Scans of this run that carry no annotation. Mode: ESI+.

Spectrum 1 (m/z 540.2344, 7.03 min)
peak_mz	Int.
154.0864	35
219.1307	21
267.1126	34
279.1129	21
283.1084	17
293.0916	13
294.0990	9
295.1072	100
297.1247	8
303.3257	8
309.1238	15
313.1176	15
325.1179	18
335.1005	8
337.1170	21
353.1121	48
355.1290	47
385.1395	10

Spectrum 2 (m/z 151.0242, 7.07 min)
peak_mz	Int.
52.0787	22
66.9983	27
81.0702	52
93.0701	59
95.0857	55
100.0251	27
102.9296	23
105.0704	33
109.0648	54
109.1017	60
116.9655	24
123.0798	38
123.1167	30
128.0196	60
140.9826	26
151.0238	100

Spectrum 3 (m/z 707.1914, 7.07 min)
peak_mz	Int.
72.0178	3
219.2333	7
383.4557	2
589.1640	16
603.1775	3
648.1768	33
675.0051	2
707.1900	100

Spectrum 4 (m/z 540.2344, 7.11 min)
peak_mz	Int.
154.0862	31
217.0752	23
251.1174	7
265.0960	6
267.1131	22
279.1128	11
283.1067	9
293.0911	10
295.1076	100
303.3270	7
309.1232	15
313.1181	16
325.1171	16
335.1035	12
337.1184	21
353.1135	47
355.1279	44
385.1382	11

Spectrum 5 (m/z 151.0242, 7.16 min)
peak_mz	Int.
67.0550	31
81.0705	45
93.0701	32
95.0859	39
105.0703	31
109.0649	45
109.1015	32
118.0058	20
123.0804	26
123.1174	26
128.0195	27
151.0244	100

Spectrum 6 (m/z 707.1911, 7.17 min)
peak_mz	Int.
55.9675	5
103.0584	6
160.1729	6
198.0908	6
199.1766	5
377.3985	5
467.8152	7
499.6578	6
589.1628	21
648.1758	23
693.5326	5
700.2211	6
707.1920	100

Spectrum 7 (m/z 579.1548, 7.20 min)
peak_mz	Int.
69.9810	5
70.0294	17
123.0828	5
145.0608	100
195.7822	5
224.2149	7
306.0578	40
347.0897	6
386.0605	5
450.1104	13

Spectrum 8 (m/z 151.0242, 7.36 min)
peak_mz	Int.
67.0549	24
93.0702	36
95.0856	34
105.0341	34
105.0703	44
107.0864	26
109.0651	45
109.1018	29
123.0810	42
128.0201	22
133.1023	23
151.0242	100

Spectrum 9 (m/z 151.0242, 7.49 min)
peak_mz	Int.
67.0550	31
78.0897	24
81.0699	22
91.0572	22
95.0859	55
105.0702	53
107.0857	30
109.0651	67
109.1013	48
123.0805	39
123.1170	34
128.0190	25
151.0241	100

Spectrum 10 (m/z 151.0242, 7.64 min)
peak_mz	Int.
81.0707	33
86.9934	20
95.0497	21
95.0863	55
109.0652	40
109.1021	44
123.0804	32
128.0198	30
151.0246	100

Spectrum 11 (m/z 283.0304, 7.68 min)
peak_mz	Int.
55.0317	3
95.0847	3
129.9264	3
200.9014	3
219.8946	9
266.9983	12
268.9776	100

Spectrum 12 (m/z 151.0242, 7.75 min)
peak_mz	Int.
64.9679	44
73.0475	36
80.1060	34
81.0705	87
95.0861	65
105.0703	46
109.0651	94
109.1015	50
117.9661	42
123.0807	75
128.0196	63
151.0246	100

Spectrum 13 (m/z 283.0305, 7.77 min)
peak_mz	Int.
78.9291	2
224.2133	3
244.0759	2
266.9990	12
268.9779	100
269.0099	5

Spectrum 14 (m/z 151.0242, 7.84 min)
peak_mz	Int.
67.0548	34
81.0704	34
91.9437	26
95.0491	35
95.0860	32
100.0247	38
105.0700	44
109.0649	68
109.1010	75
123.0804	35
128.0193	54
151.0240	100

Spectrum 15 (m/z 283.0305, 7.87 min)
peak_mz	Int.
145.0643	6
161.0962	7
173.0598	41
177.0548	5
177.0903	3
188.0826	6
189.0912	8
205.0860	24
206.0944	4
209.0806	5
220.9627	4
220.9835	7
221.1172	6
228.8044	4
237.1120	23
266.9978	14
268.9779	100
270.9582	4

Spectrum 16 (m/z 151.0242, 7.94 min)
peak_mz	Int.
62.9805	24
67.0547	35
81.0698	59
93.0698	43
95.0857	77
105.0701	49
107.0858	47
109.0652	58
109.1013	61
123.0808	41
123.1167	29
128.0187	37
151.0242	100

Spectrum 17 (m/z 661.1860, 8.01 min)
peak_mz	Int.
86.0958	5
108.8445	6
543.1543	17
602.1705	39
661.1848	100

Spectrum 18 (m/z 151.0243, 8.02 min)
peak_mz	Int.
67.0550	25
81.0704	53
95.0860	66
105.0704	33
107.0861	36
109.0651	73
123.0805	33
128.0199	32
133.1015	28
146.0297	26
151.0240	100

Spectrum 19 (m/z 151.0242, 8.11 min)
peak_mz	Int.
67.0551	28
81.0705	62
95.0860	64
105.0700	49
107.0856	44
109.0651	100
109.1019	70
123.0807	45
128.0195	41
133.1025	49
151.0242	97

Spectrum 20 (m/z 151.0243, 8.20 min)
peak_mz	Int.
67.0549	30
81.0703	57
93.0704	22
95.0858	55
105.0703	64
109.0644	42
109.1014	42
123.0803	50
128.0187	48
133.1011	28
151.0243	100

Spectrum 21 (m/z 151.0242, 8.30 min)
peak_mz	Int.
81.0702	46
95.0503	36
95.0861	62
105.0702	44
107.0856	42
109.0650	62
109.1016	54
118.1372	29
123.0804	69
151.0246	100

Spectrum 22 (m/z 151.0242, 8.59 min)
peak_mz	Int.
62.0608	25
67.0544	27
81.0703	66
95.0859	86
107.0859	45
109.0658	35
109.1018	62
115.8814	27
128.0197	31
151.0242	100

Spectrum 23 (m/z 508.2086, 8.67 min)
peak_mz	Int.
120.0810	5
136.0756	4
148.0757	100
166.0506	24
166.0877	4
241.1333	13
283.1446	18
289.7762	4
301.1562	6

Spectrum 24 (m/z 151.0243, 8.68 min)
peak_mz	Int.
64.9174	32
81.0708	45
93.0701	39
95.0861	83
107.0865	52
109.0654	53
109.1017	54
123.1173	47
128.0192	64
151.0246	100

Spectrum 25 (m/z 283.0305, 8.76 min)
peak_mz	Int.
85.0287	3
94.9063	3
209.1110	4
263.0445	4
266.9989	13
268.9776	100

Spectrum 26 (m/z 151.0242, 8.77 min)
peak_mz	Int.
67.0548	35
79.0542	23
81.0702	52
89.0596	23
91.0539	20
95.0487	23
95.0857	41
105.0700	33
107.0858	32
109.0648	43
115.1098	21
128.0195	39
151.0241	100

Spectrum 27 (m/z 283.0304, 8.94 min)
peak_mz	Int.
63.0343	3
203.0675	4
224.1363	7
266.9990	13
268.9777	100

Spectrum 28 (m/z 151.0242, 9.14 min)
peak_mz	Int.
67.0549	36
81.0705	95
81.0989	30
95.0860	99
105.0700	43
107.0859	47
109.0646	61
109.1013	70
123.0805	49
128.0194	62
151.0250	100

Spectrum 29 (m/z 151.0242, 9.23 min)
peak_mz	Int.
63.9536	22
67.0550	29
81.0705	41
93.0706	21
95.0859	72
105.0703	23
107.0857	28
109.0651	48
109.1016	54
123.0802	32
128.0192	42
151.0238	100

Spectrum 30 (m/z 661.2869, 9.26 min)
peak_mz	Int.
329.1534	10
347.1631	10
370.1586	8
382.1572	8
396.1335	9
398.1480	22
410.1485	21
412.1636	16
438.1480	34
440.1597	18
442.1364	8
446.1707	15
447.1787	17
456.1553	47
457.1632	100
458.1703	36
506.1916	49
611.2493	9

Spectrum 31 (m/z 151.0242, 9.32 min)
peak_mz	Int.
67.0548	33
70.0385	24
81.0704	65
95.0496	25
95.0861	66
100.0251	36
105.0699	24
109.0649	30
109.1017	58
123.0810	45
128.0195	40
148.0380	28
151.0242	100

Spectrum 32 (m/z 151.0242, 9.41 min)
peak_mz	Int.
65.9396	29
66.9993	26
81.0704	41
86.9933	31
95.0489	29
95.0861	83
100.0250	49
105.0704	47
109.0650	47
109.1015	52
123.0807	41
123.1170	34
128.0194	41
133.1012	37
151.0242	100

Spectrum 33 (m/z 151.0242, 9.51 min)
peak_mz	Int.
81.0704	39
95.0857	97
109.0647	47
109.1018	56
118.0357	49
123.0802	43
128.0193	52
151.0241	100

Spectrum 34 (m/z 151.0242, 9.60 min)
peak_mz	Int.
67.0548	26
81.0705	42
95.0859	60
109.0645	37
109.1013	35
123.0436	28
128.0189	40
151.0240	100

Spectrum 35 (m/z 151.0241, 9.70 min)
peak_mz	Int.
67.0549	41
81.0705	52
91.9643	29
93.0701	42
95.0860	100
105.0703	48
109.0648	38
109.1014	68
123.0808	42
123.1169	50
128.0191	40
151.0242	82

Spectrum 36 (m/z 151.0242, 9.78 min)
peak_mz	Int.
58.0287	23
67.0547	27
81.0703	54
91.0579	33
93.0698	23
95.0859	83
109.0648	31
109.1015	65
128.0192	65
146.0294	27
151.0242	100

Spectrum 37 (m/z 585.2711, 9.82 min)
peak_mz	Int.
69.9573	5
224.2219	6
225.1395	6
241.1704	17
250.0862	6
253.1345	14
268.1575	7
269.1647	100
269.1949	8
299.1008	7
317.1128	45
326.3634	5
393.2715	6
442.2520	5
514.1366	5

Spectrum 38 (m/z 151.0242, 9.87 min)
peak_mz	Int.
67.0547	40
81.0704	79
95.0858	86
100.0241	38
105.0700	69
109.0645	67
109.1013	63
116.0051	50
123.0437	38
128.0194	57
151.0242	100

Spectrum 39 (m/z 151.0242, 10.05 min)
peak_mz	Int.
81.0701	46
95.0857	79
105.0704	33
109.0648	53
123.0807	43
128.0192	37
151.0240	100

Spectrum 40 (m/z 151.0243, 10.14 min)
peak_mz	Int.
64.0281	33
81.0702	36
95.0855	67
95.8618	31
105.0703	38
106.1073	35
109.0645	62
109.1012	46
128.0196	64
146.0294	43
151.0242	100

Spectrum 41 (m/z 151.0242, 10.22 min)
peak_mz	Int.
67.0541	28
81.0703	35
93.0699	28
95.0860	46
95.1321	27
100.0260	24
109.0652	49
109.1014	37
118.0351	26
128.0197	92
151.0246	100

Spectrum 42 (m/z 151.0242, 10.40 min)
peak_mz	Int.
51.9208	29
67.0551	38
81.0702	49
86.9931	37
95.0859	48
100.0246	42
105.0701	31
107.0867	38
109.0652	45
109.1015	52
123.1168	35
128.0196	93
151.0243	100

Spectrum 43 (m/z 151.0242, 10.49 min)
peak_mz	Int.
52.9705	29
95.0855	60
100.0252	60
105.0703	48
109.0646	48
109.1015	46
123.0804	45
128.0190	33
151.0243	100

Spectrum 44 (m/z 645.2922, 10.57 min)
peak_mz	Int.
285.1238	10
344.1378	3
357.1479	5
358.1536	4
359.1632	5
370.1551	4
384.1727	5
385.1438	4
386.1878	3
399.1576	7
412.1640	5
417.1685	4
430.1763	13
431.1845	4
440.1594	9
458.1710	33
472.1857	4
490.1970	100

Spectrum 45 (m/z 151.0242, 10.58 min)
peak_mz	Int.
75.0270	24
81.0702	43
95.0506	24
95.0861	48
96.1224	24
100.0244	28
109.0650	52
128.0199	79
151.0245	100

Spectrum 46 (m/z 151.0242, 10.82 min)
peak_mz	Int.
67.0548	45
81.0705	40
95.0859	80
100.0248	42
105.9355	33
109.0648	80
109.1014	58
128.0195	100
151.0243	99

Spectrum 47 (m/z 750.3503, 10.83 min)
peak_mz	Int.
74.0971	8
168.9399	5
299.1388	100
303.3293	7
326.2748	5
346.1936	26
405.2037	20
418.2113	16
430.9709	6
464.2187	46
750.3478	45

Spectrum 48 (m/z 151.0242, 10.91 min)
peak_mz	Int.
57.0705	30
58.9664	33
62.9902	24
67.0548	41
81.0702	68
95.0494	35
95.0859	77
100.0247	30
105.0701	52
109.0649	53
109.1014	62
123.0805	41
128.0191	83
128.0652	27
151.0236	100

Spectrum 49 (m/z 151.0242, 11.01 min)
peak_mz	Int.
57.0708	31
62.0152	22
67.0553	30
67.0645	24
81.0702	77
93.8798	25
95.0860	74
100.0246	31
105.0698	40
109.0646	42
109.1016	39
123.0805	44
123.1176	34
128.0192	86
151.0243	100

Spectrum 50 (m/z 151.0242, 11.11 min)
peak_mz	Int.
67.0551	25
73.0239	20
79.0551	23
81.0704	46
95.0496	23
95.0863	39
109.0647	35
109.1014	45
123.0811	33
128.0196	59
151.0247	100

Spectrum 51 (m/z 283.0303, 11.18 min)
peak_mz	Int.
218.9990	15
256.0917	6
263.1129	6
266.9985	12
268.9778	100

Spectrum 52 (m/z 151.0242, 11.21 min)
peak_mz	Int.
81.0701	80
95.0857	80
99.8747	27
100.0248	42
105.0034	35
105.0697	45
109.0647	33
109.1011	48
123.0811	33
123.1168	32
128.0192	100
146.0293	49
151.0239	96

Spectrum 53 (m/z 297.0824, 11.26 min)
peak_mz	Int.
73.0475	26
81.0707	18
91.0578	29
95.0857	17
98.9619	12
177.0695	11
224.2079	13
225.0438	13
265.0213	12
266.9987	36
281.0512	20
283.0305	100

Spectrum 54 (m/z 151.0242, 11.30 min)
peak_mz	Int.
67.0552	38
75.0447	28
81.0705	63
95.0862	100
100.0248	36
107.0860	32
109.0652	31
109.1016	48
123.0800	39
128.0198	74
151.0243	89

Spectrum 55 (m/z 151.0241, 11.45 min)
peak_mz	Int.
67.0547	35
81.0703	84
91.0542	36
95.0496	32
95.0857	100
100.0244	64
109.0649	41
109.1012	85
118.0351	30
128.0192	91
151.0243	98

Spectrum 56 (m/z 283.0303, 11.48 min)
peak_mz	Int.
63.0809	7
95.0858	13
219.9542	8
222.2393	7
267.0001	15
268.9767	100

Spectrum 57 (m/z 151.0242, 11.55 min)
peak_mz	Int.
67.0549	46
81.0706	67
95.0860	100
100.0247	30
105.0700	62
107.0858	27
109.0650	71
118.0353	34
118.9087	25
123.0804	30
128.0195	52
151.0251	60

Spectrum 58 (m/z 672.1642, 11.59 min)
peak_mz	Int.
134.0609	4
184.8492	3
255.1065	4
267.0089	4
333.0330	4
366.3509	4
374.0677	5
422.0918	9
450.0861	12
452.1018	10
481.1037	5
511.1128	9
526.1219	4
555.1069	100
584.1279	4
644.1686	10
672.1648	52

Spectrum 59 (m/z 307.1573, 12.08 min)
peak_mz	Int.
194.9959	6
197.0114	33
198.9910	21
210.9909	7
213.0069	49
214.9862	46
225.0424	18
229.0015	100
230.9800	8
231.0185	6
232.9962	16
239.0587	18
241.0376	19
247.0123	24
255.0533	10
257.0323	18
275.0427	7
307.1580	12

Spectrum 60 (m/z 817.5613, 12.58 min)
peak_mz	Int.
73.0473	8
74.0969	8
91.0576	11
167.0552	7
216.7621	19
239.0928	5
299.0606	5
303.3219	6
451.2106	11
465.2310	12
466.2338	6
477.2612	4
495.2756	6
538.2586	32
539.1725	5
539.2653	100
550.5215	12
817.5610	35

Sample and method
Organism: Nodularia sphaerocarpa PCC 7804
Acquired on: Q Exactive HF
Setting: shaking flask culture
Extract: solid phase extraction
Material: culture supernatant
Title: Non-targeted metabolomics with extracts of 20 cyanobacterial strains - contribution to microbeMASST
